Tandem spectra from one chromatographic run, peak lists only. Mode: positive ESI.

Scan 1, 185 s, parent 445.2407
120.0629/79
127.0714/77
136.0600/1000
155.0670/307
217.1227/454
218.1277/80
229.1445/803
235.1343/432
245.1177/309
263.1323/105
286.1683/208
383.2236/315
384.2235/91
399.1980/278

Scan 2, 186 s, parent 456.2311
119.0307/114
120.0643/95
136.0605/1000
137.0643/105
217.1189/52
219.1323/48
229.1436/124
235.1322/286
236.1368/68
263.1298/85
325.1644/57
383.2213/52
405.2060/70
439.1906/73

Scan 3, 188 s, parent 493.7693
116.0555/783
120.0640/265
136.0607/1000
155.0660/434
217.1221/239
235.1361/310
240.1535/188
245.1207/383
350.0512/175
360.1857/203
366.2133/338
400.2034/221
480.2921/232
485.6916/175

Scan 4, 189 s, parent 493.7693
116.0532/1000
136.0613/806
155.0700/326
183.1395/212
211.1369/239
217.1213/245
235.1325/685
240.1630/245
245.1142/257
252.1284/301
263.1302/330
337.2185/397
365.2117/306
399.1950/464

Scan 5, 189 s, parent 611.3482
86.0768/130
169.1201/100
197.1162/208
209.0809/84
231.1081/102
245.1047/1000
246.1122/109
296.1904/147
342.1760/100
395.2617/141
399.1932/78
441.7589/69
583.3350/150
584.3268/96

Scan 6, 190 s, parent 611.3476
84.0243/52
86.0773/124
120.0645/82
197.1169/181
245.1037/1000
246.1052/204
296.1889/170
314.1785/50
342.1774/140
395.2569/82
455.2634/135
492.3223/68
583.3228/139
584.3246/71

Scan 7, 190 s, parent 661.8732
86.0771/218
120.0637/191
129.0863/206
245.1031/1000
246.1094/230
247.1131/114
297.1853/108
298.1623/172
397.2451/173
455.2589/152
473.2863/109
496.3138/330
583.3273/146
585.3236/122

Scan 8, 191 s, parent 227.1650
84.0613/65
84.9393/73
86.0774/1000
95.0311/66
98.0752/101
110.0804/70
114.0741/198
125.0537/93
136.0946/66
154.1445/982
154.9903/75
159.0443/72
182.1418/93
199.0284/66

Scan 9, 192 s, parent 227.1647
82.0484/59
84.0248/59
86.0770/1000
90.9594/95
99.0814/52
100.9379/96
114.0753/154
115.0768/79
154.1431/349
155.1492/63
167.8495/50
182.1412/72
199.1681/63
227.1636/101

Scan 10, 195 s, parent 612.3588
120.0657/266
171.1376/223
197.1135/251
199.1333/572
227.0894/327
229.1067/284
245.1010/1000
296.1910/360
302.1644/299
342.1742/275
344.1708/447
345.1781/225
456.2627/201
583.3229/428

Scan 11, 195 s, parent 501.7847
86.0768/391
136.0611/409
155.0640/247
185.1515/617
213.1460/322
217.1209/340
229.1442/1000
233.1214/181
235.1286/168
245.1191/384
286.1705/341
383.2242/495
388.1848/143
400.2070/162

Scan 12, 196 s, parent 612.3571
84.0236/175
86.0751/176
155.0671/179
171.1338/360
199.1302/885
227.0900/316
245.1028/1000
298.2049/175
343.1749/153
344.1755/490
345.1768/264
455.2685/158
583.3325/332
584.3168/249

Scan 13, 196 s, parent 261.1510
91.0344/48
103.0356/110
107.9724/43
113.0180/94
120.0640/1000
121.0680/67
122.0678/37
132.0647/125
135.0441/36
154.0580/33
170.0940/111
188.1287/159
189.1365/84
216.1263/157

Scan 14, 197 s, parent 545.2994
86.0758/254
116.0531/419
173.0814/208
173.1147/550
201.1110/629
202.1116/232
211.0984/211
217.1194/296
229.1451/1000
230.1460/197
245.1146/357
286.1671/281
300.1855/322
383.2205/533

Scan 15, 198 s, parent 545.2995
116.0517/369
120.0668/251
127.0681/288
155.0661/293
173.1154/861
201.1131/364
229.1448/1000
233.1146/262
261.1145/236
300.1776/369
301.1836/348
383.2222/592
453.2047/398
485.2896/228

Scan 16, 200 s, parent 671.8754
86.0762/289
169.1194/879
170.1240/294
197.1144/740
198.1202/258
296.1906/1000
342.1628/178
344.1725/330
395.2574/536
474.7423/193
537.5886/173
570.6519/175
601.3268/167
671.8660/173

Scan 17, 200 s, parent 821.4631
86.0408/123
86.0774/133
197.1163/156
200.1257/205
230.1102/150
341.1798/123
344.1714/236
360.1860/1000
397.2354/126
707.3945/897
707.8919/336
708.3990/255
725.4195/157
821.4656/172

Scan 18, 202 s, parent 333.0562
106.9764/97
130.0484/652
131.0562/86
132.0866/114
156.0680/80
160.0180/86
221.0455/78
249.9076/84
262.8259/93
269.1088/84
269.9611/80
276.0925/82
317.2040/121
333.0560/1000

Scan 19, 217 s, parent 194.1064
79.0393/74
84.0647/63
84.9392/121
86.0753/71
107.0319/802
112.0947/56
118.8949/71
135.0275/1000
135.0776/52
141.9541/83
149.0929/66
153.0229/98
170.9365/59
194.1041/113

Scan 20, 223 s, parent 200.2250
84.9377/253
91.0349/223
93.0521/97
100.0601/90
131.9585/95
135.0798/120
139.0700/90
143.9829/115
144.9092/92
156.0848/123
174.9671/95
176.9668/197
194.9750/92
200.2271/1000

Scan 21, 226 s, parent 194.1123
79.0320/79
84.9420/302
95.0308/72
107.0319/460
120.0078/82
124.0963/112
131.9323/74
135.0276/1000
135.0792/104
136.0300/65
138.0418/65
150.1159/65
165.0731/82
168.9356/67

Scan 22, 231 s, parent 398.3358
84.0246/64
134.9088/64
162.9107/83
174.0370/84
188.9061/64
197.0324/79
214.9585/68
219.0863/73
235.8957/83
242.0119/76
285.9783/71
298.0406/68
396.3160/121
398.3344/1000

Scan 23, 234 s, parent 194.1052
80.0289/129
92.0361/93
107.0319/1000
108.0355/86
126.0631/83
134.9347/96
135.0290/826
140.9017/101
140.9377/114

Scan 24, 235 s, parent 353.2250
80.9274/93
134.9060/95
144.9784/77
186.9081/85
195.0446/79
223.0600/97
226.9452/91
233.1790/1000
234.1851/105
235.1840/83
238.0308/128
266.0600/105
267.0341/97
271.0506/99

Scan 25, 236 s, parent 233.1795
91.0331/97
120.0426/76
131.0696/73
144.0180/91
161.0810/78
162.1263/97
163.8988/84
164.9386/93
197.0125/95
201.1143/88
217.1495/575
218.1510/183
229.0358/78
233.1796/1000

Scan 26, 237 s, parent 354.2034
78.0065/62
120.0699/66
196.1234/56
202.1198/53
217.1450/115
228.9262/53
233.1787/1000
234.1788/143
243.1252/48
248.9482/52
252.8127/59
252.9489/60
289.2049/53
293.0757/91

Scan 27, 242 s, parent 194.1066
77.0169/88
83.9721/52
84.9424/62
91.0334/53
107.0313/543
114.9012/46
118.9621/50
134.0688/70
135.0272/1000
138.0401/56
141.9568/62
184.9090/58
186.8599/74
186.9784/58

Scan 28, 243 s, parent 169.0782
81.0164/82
84.9407/1000
88.9332/64
88.9611/62
102.9544/110
106.0524/66
111.0257/69
116.0448/86
121.0587/81
124.0305/79
124.0730/67
127.8696/66
130.9505/71
139.0687/82

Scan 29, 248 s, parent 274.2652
84.9419/152
88.0560/115
99.9688/155
102.0723/144
110.0550/86
144.0540/102
151.0611/102
188.9539/96
198.9101/92
215.0474/88
232.9106/92
249.0672/88
257.2547/148
274.2662/1000

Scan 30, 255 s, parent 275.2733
84.0599/67
88.0550/538
102.0778/126
106.0685/877
109.0212/74
131.9619/79
176.9324/77
205.0905/67
230.2370/195
231.2383/68
239.9342/80
256.2527/789
257.2530/120
275.2693/1000

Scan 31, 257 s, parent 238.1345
108.0642/99
109.0460/97
136.0987/104
137.1024/104
138.0887/142
149.0470/167
150.1156/174
154.9019/111
178.1099/1000
180.1170/97
184.9466/114
185.0002/104
200.9080/92
201.9108/97

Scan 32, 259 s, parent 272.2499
84.9433/68
86.0410/228
88.0557/139
100.0570/464
102.0736/79
106.0614/71
203.0710/71
228.9116/76
239.8768/78
254.2366/1000
255.2465/75
256.2534/268
257.2531/178
272.2495/110

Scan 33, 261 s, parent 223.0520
84.9407/270
97.9270/288
107.0300/239
114.9300/264
117.0540/264
126.9511/233
152.9388/245
178.9524/350
190.9892/460
191.9883/454
207.0211/877
208.0238/454
209.0027/1000
221.1892/239

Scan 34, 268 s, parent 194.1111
76.9089/60
77.0182/101
79.0359/156
94.8806/53
107.0295/351
109.0861/90
115.9866/64
135.0291/1000
149.9978/113
150.0992/138
177.1223/62

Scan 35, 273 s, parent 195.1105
84.9422/113
107.0300/1000
108.0353/169
109.0485/64
120.0627/91
121.0847/62
124.0987/50
126.0589/66
135.0273/682
136.0756/74
139.0718/131
168.0627/95
172.9433/95
176.8828/68

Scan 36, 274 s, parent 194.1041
77.0170/90
105.0521/97
107.0315/842
109.9885/56
118.0220/57
124.0323/64
135.0275/1000
136.0296/94
136.9042/99
148.0630/82
148.8861/72
154.0565/69
176.0560/59
187.9435/71

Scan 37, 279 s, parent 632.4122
337.2454/65
355.2578/1000
356.2605/231
357.2655/39
373.2687/203
374.2703/43
431.2741/200
432.2752/51
437.2613/31
447.2406/135
448.2411/47
465.2525/235
466.2514/93
483.2652/61

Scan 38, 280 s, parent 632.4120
337.2464/46
355.2571/1000
356.2612/208
357.2617/22
373.2674/210
374.2726/67
410.2510/24
431.2742/150
432.2782/42
447.2388/138
448.2410/45
465.2488/276
466.2526/39
483.2589/51

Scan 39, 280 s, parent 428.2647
145.0877/34
199.1383/26
213.1530/63
227.1692/31
245.1448/38
247.1575/33
319.2326/26
337.2480/31
355.2568/1000
356.2601/302
357.2656/45
373.2684/39
393.2078/28
411.2156/55

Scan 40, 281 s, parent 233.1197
81.0529/212
82.0544/169
93.0517/126
105.0509/177
107.0690/455
145.0846/201
170.0661/355
176.0629/190
203.0468/154
206.1040/236
215.1073/491
224.1145/1000
225.1172/132
233.1214/264

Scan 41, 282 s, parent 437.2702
83.0293/79
135.1008/106
245.1483/77
247.1589/103
291.1405/68
317.0956/88
317.7050/80
355.2571/1000
356.2648/295
407.1619/155
409.1753/263
411.1855/80
427.1870/207
434.2811/366

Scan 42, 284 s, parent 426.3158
145.0842/45
159.1035/58
185.1211/43
199.1357/61
213.1541/89
227.1670/38
245.1443/58
247.1591/41
273.1750/41
355.2563/1000
356.2594/189
393.2034/65
411.2188/168
412.2226/47

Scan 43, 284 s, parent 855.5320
355.2556/97
391.8274/65
431.2698/207
432.2763/72
447.2415/542
448.2607/181
449.2258/63
453.2511/322
465.2516/781
466.2534/171
483.2615/278
642.8725/68
651.8859/73
855.5283/1000

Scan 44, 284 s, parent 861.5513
350.1596/35
356.2578/70
431.2746/306
432.2829/56
449.2878/62
453.2538/1000
454.2572/215
455.2596/78
471.2642/81
650.8726/38
657.4057/40
855.5425/34
857.5687/41
861.5552/146

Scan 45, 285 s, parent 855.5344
355.2568/154
373.2725/75
431.2772/112
447.2429/371
448.2426/189
453.2597/212
465.2486/876
466.2508/240
488.2736/87
642.8969/70
651.8897/88
719.2174/72
734.3607/88
855.5348/1000

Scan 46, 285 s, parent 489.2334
80.9276/254
199.1358/120
229.1693/117
355.2528/165
411.2175/165
429.2241/311
430.2390/212
431.2754/578
432.2780/262
433.2326/421
434.2461/179
447.2353/633
453.2535/541
465.2519/1000

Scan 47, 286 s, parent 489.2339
80.9274/310
82.9260/244
213.1577/180
355.2526/204
393.2119/170
429.2239/334
431.2708/178
433.2374/185
447.2378/820
448.2478/214
453.2590/483
454.2606/175
465.2491/1000
466.2511/273

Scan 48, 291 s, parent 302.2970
81.0502/77
88.0556/174
102.0750/60
107.0688/59
108.0720/69
124.1045/62
137.0816/69
181.0878/81
190.9055/55
194.9402/62
198.8992/87
244.9093/86
284.2895/118
302.2959/1000

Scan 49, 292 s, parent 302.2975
102.0737/68
106.0712/122
175.0998/43
181.1021/34
187.1445/33
204.9458/35
207.0220/39
212.0388/35
212.9033/36
214.9001/36
224.1158/49
256.9463/38
284.2897/131
302.2971/1000

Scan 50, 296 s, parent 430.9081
128.9396/451
129.0910/720
139.1009/573
158.9530/1000
162.9033/549
182.9616/598
227.0544/500
236.9214/720
247.1216/537
312.1007/707
316.8572/853
336.0401/463
356.0233/476
429.2415/634

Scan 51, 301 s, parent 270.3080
110.0819/94
131.0704/96
133.0856/92
136.8840/94
186.1871/114
186.2099/325
188.1000/227
188.9058/178
194.0229/121
214.1044/108
225.0448/117
254.2355/96
256.0771/156
270.3083/1000

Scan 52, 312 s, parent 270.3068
85.0768/12
100.0540/13
102.1096/46
144.9130/12
162.8995/15
164.0717/12
184.1954/20
186.2078/210
187.2157/38
210.9466/12
216.0420/13
225.9117/13
268.2482/13
270.3078/1000

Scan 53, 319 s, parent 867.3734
128.9390/40
158.9491/58
200.9409/42
315.1571/40
326.9026/58
437.1870/130
438.1916/47
453.1642/1000
454.1703/100
455.1733/231
508.8341/40
514.8206/39
593.7246/46
778.1815/41

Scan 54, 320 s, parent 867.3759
90.9550/61
158.9453/40
200.9441/47
234.1344/40
385.2046/42
389.9426/38
437.1834/68
453.1608/1000
454.1655/215
455.1679/108
460.8676/41
482.8076/44
613.0314/38
792.0151/45

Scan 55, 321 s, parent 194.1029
77.0165/47
91.0359/128
105.0496/53
107.0309/801
108.0360/143
120.0639/53
126.9860/89
133.0376/58
135.0282/1000
136.0308/133
148.0624/74
152.1246/59
179.0311/50
194.1027/102

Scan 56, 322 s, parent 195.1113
81.0126/64
83.0399/59
91.0355/106
95.0327/77
98.0422/61
102.9348/55
107.0315/842
115.9798/54
121.0088/58
135.0296/1000
135.0802/54
152.9375/54
154.0579/139
156.9571/62

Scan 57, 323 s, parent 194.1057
77.0154/95
80.9890/102
84.9366/118
95.0387/95
102.9547/109
107.0320/376
108.0361/170
118.9331/99
135.0046/106
135.0292/1000
136.0314/102
139.9659/118
176.0590/106
191.9910/95

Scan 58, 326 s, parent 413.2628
91.0350/237
119.0687/1000
120.0762/94
135.0640/92
151.1022/115
156.0780/94
226.9485/105
251.1683/94
275.1110/143
287.0743/90
343.1825/81
371.2365/88
411.1825/98
413.2643/286

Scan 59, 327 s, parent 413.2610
103.0330/74
107.0679/171
119.0695/1000
120.0721/166
133.0477/60
137.0391/60
170.8843/97
237.1320/76
240.1269/77
256.8511/70
257.0022/69
294.9005/94
340.9002/67
413.2630/341

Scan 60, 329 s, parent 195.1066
98.0426/77
105.0268/61
107.0302/657
108.0345/68
108.0627/65
135.0288/1000
136.0344/123
149.9477/41
170.1226/117

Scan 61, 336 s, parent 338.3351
81.0512/431
83.0672/688
85.0826/229
95.0671/209
97.0450/212
97.0832/1000
111.0641/260
111.0986/364
114.0740/348
135.1036/336
140.0534/188
149.1160/314
303.2947/226
338.3334/198

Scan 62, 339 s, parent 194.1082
84.9399/58
96.0341/72
96.9772/65
100.9190/77
107.0321/875
108.0317/73
111.0486/68
134.9774/63
135.0287/1000
136.0302/61
137.0878/65
141.9564/70
146.9028/68
170.9499/90

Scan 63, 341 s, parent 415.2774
107.0673/31
109.0863/37
119.0684/62
121.0833/36
201.1529/25
203.1639/41
220.9269/27
221.1440/30
357.2716/99
358.2794/48
375.2843/29
380.2184/25
395.2227/30
415.2747/1000

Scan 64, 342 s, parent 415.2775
107.0678/28
109.0833/30
119.0686/33
121.0844/30
147.1014/27
149.1187/45
201.1518/28
247.1584/28
357.2738/129
358.2817/53
395.2245/41
396.2343/30
413.2334/74
415.2759/1000

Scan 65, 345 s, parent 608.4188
221.1424/46
339.2631/52
357.2727/1000
358.2758/304
359.2787/39
403.2628/59
412.7709/33
431.2448/138
432.2434/41
449.2517/184
450.2583/106
467.2667/96
468.2668/31
608.4192/29

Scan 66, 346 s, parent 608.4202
135.1005/38
215.1701/38
247.1605/40
275.1890/37
339.2595/58
357.2729/1000
358.2751/299
359.2784/34
412.2693/64
431.2423/131
432.2404/43
449.2556/328
450.2525/51
467.2621/188

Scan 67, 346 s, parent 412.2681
133.0847/99
135.0990/69
147.1028/64
161.1167/74
167.0965/95
195.1270/74
215.1684/60
229.1878/65
247.1580/93
261.1730/130
301.2111/66
357.2721/1000
358.2791/238
395.2219/93

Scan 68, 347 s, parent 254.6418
79.0348/222
91.0365/222
93.0498/370
107.0681/302
121.0827/220
123.0184/245
176.0645/251
177.0686/200
184.0798/297
191.0936/218
198.0989/378
221.0738/198
225.1215/1000
234.1283/497

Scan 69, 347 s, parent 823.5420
220.9944/57
415.2793/168
431.2485/246
432.2827/65
437.1913/181
437.2607/538
449.2514/333
450.2632/132
467.2661/141
609.3954/107
627.3904/90
627.8990/79
628.8975/138
823.5457/1000

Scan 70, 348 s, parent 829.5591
357.2732/18
415.2798/29
416.2816/37
433.2884/27
437.1913/270
437.2609/1000
438.1934/48
438.2651/252
439.1917/17
439.2646/50
757.5080/33
758.5147/17
825.5436/39
829.5570/50

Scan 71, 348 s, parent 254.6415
95.0670/146
107.0679/284
143.0428/171
150.0555/314
170.0625/267
172.0695/158
177.0765/166
178.0813/306
197.0890/212
199.0509/214
207.1105/202
216.1156/361
225.1216/1000
234.1253/382

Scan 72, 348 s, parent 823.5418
357.2690/54
415.2782/151
416.2780/59
431.2561/335
432.2558/75
432.2736/99
437.1874/120
437.2611/372
449.2570/106
467.2649/113
627.3889/269
627.8877/161
628.8947/106
823.5421/1000

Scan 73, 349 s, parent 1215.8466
357.2771/21
431.2447/22
431.2792/25
437.2601/207
438.2649/33
823.5410/1000
824.0357/17
824.5446/553
825.5427/126
826.5565/39
827.5424/25
829.5589/360
830.5685/89

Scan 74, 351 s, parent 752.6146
158.9548/68
213.1499/54
263.1864/68
267.0743/55
267.1067/66
267.2655/45
360.3189/698
361.3424/55
363.1691/48
415.2748/1000
416.2807/394
433.2890/148
480.2470/65
693.3484/51

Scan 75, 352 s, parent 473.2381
80.9279/270
82.9261/142
140.0520/167
157.0498/77
250.1656/161
275.1213/84
350.1773/101
413.2365/211
414.2395/97
415.2777/1000
416.2751/97
431.2379/516
437.2564/95
449.2571/300

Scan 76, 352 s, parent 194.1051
79.0339/75
81.0477/81
95.0689/70
105.0522/73
107.0330/500
107.0686/98
135.0282/1000
148.0981/103
149.0598/90
155.0129/70
176.0707/75
188.9913/88
192.1039/85
194.1061/135

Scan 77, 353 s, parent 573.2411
83.0674/68
165.0516/76
179.0522/67
237.0939/90
357.2694/62
433.3061/65
437.2613/1000
438.2637/244
442.1883/79
449.2546/117
451.2231/97
505.2526/87
506.2477/103
545.2444/65

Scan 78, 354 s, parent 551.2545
158.9550/81
211.1015/60
265.0605/54
357.2750/60
414.2366/81
436.2455/69
437.2589/1000
438.2586/408
439.2646/83
449.2469/87
489.2131/55
495.2123/60
505.2560/131
506.2511/54

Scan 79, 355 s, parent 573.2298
158.0293/67
175.0217/59
239.0888/60
264.8603/106
268.9201/59
333.1573/83
372.7013/72
410.8756/68
437.1888/80
437.2573/1000
438.2641/267
468.2629/62
477.2642/85
513.2037/72

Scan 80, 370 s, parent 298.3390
83.0307/83
93.0544/107
95.0663/69
96.8723/58
135.0655/91
142.9358/52
162.8901/67
181.8585/56
186.2064/121
207.0220/67
216.0838/79
272.9438/58
298.3383/1000

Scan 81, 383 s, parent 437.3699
107.0712/364
121.0830/322
124.9370/413
128.9377/463
142.9470/322
213.0456/330
235.1926/306
240.1915/455
241.1646/339
262.8590/455
303.1110/330
357.2002/372
387.3019/364
403.3146/1000

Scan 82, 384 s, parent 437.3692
91.0365/618
95.0657/469
111.0586/494
117.0526/568
128.9381/1000
141.9493/469
156.9467/469
269.2188/543
284.0790/556
303.1105/630
358.3153/840
359.2896/519
365.1623/568
422.3596/679

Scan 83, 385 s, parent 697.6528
80.9255/51
90.9599/61
158.9489/41
216.9283/99
226.9412/205
265.0963/48
308.2159/44
356.3173/47
360.2509/53
360.3167/1000
361.3145/102
362.3200/69
377.2368/45
552.8832/43

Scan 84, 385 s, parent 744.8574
90.9572/83
140.0549/65
200.9418/1000
226.9423/196
245.1243/68
247.0931/73
251.1680/113
264.9178/105
266.1631/110
336.9176/258
374.8691/62
472.9026/68
492.7924/59
742.5172/65

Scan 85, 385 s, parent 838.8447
134.9936/121
184.0599/103
226.9437/1000
297.9986/139
329.0559/106
362.9165/181
368.8728/101
430.9098/224
498.9075/101
552.7186/118
565.0240/116
650.8818/139
654.6145/144
701.0577/171

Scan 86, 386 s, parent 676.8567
109.0798/151
151.0589/139
185.8717/224
200.9396/1000
226.9405/134
235.1518/132
259.1207/115
302.2399/110
303.2944/207
321.3089/188
322.3129/146
336.9207/390
337.2258/112
338.3260/288

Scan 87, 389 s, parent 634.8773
90.9552/80
158.9490/120
226.9424/1000
227.9478/86
294.8551/72
295.1120/130
296.2528/149
297.2325/125
301.1310/177
362.9276/135
415.3097/74
430.9037/106
491.9985/68
579.3564/76

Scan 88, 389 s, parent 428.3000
90.9579/1000
109.0812/53
120.9717/86
128.9381/61
135.0136/57
158.9501/419
184.8713/80
226.9296/69
227.9463/67
311.1616/57
366.2039/65
368.1395/67
383.2893/50
408.2672/57

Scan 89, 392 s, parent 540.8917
88.0553/101
90.9562/152
104.0892/86
158.9458/79
200.9400/1000
226.8700/118
226.9548/99
257.2503/120
264.2550/81
402.1297/109
413.2682/81
471.2391/111
537.3829/90
538.2798/118

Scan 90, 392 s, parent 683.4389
90.9577/62
121.0137/65
200.9457/73
225.0614/60
287.9172/60
295.8555/68
355.0619/89
412.0255/62
456.8540/73
483.3766/65
484.3701/90
556.8061/59
622.3481/59
683.4351/1000

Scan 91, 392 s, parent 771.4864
90.9548/124
158.9557/111
184.0572/119
200.9400/320
226.9396/1000
264.8548/137
294.8596/140
374.2380/109
388.8285/127
437.1268/114
437.1918/736
438.2032/279
566.8154/155
701.4451/119

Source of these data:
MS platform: maXis
This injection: strain: Lactobacillus vaginalis EX336960VC05; time: 72 h anaerobic incubation; medium: reinforced clostridial medium with bile salts; extract: methanol; method: polar C18 reverse phase, positive ESI, maXis Q-ToF; run type: medium control
Project: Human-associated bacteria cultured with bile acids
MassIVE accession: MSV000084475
